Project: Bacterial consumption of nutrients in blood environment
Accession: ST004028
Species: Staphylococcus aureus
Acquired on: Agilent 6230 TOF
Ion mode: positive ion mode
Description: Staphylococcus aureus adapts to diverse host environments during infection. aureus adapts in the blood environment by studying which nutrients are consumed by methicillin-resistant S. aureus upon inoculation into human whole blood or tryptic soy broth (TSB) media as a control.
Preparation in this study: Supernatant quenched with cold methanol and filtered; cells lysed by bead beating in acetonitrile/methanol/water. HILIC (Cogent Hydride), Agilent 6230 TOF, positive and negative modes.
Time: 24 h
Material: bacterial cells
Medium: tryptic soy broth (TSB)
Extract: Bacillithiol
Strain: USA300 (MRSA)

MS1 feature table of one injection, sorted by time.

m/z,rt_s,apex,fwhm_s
474.323,223,5.8e3,52
252.118,224,2.2e4,11
561.406,224,7.3e3,153
536.296,224,6.8e3,60
518.262,224,6.2e3,16
770.158,225,1.5e4,226
457.355,225,1.2e4,233
358.223,225,6.3e3,55
582.477,226,3.6e4,15
165.111,226,3.0e4,131
760.521,226,1.7e4,129
502.280,226,8.3e3,40
516.251,227,5.2e4,26
466.410,227,8.8e3,14
774.535,227,8.0e3,132
400.317,228,1.5e4,150
450.268,228,6.9e3,42
745.349,228,6.0e3,63
713.094,229,3.2e4,227
825.219,229,2.1e4,242
429.163,229,1.9e4,15
154.125,230,2.1e4,11
410.406,230,1.4e4,15
721.497,230,6.3e3,87
202.124,230,5.8e3,6
458.382,231,1.0e4,41
295.216,231,6.5e3,28
273.173,232,8.9e3,129
466.267,232,7.3e3,15
422.232,233,4.1e4,174
133.123,233,1.4e4,9
466.338,233,6.1e3,15
669.372,233,5.9e3,60
334.244,234,5.0e4,18
264.112,234,1.8e4,78
381.222,234,8.5e3,8
184.073,235,5.3e4,4
206.057,235,3.8e4,6
247.096,235,2.3e4,83
264.010,235,9.2e3,9
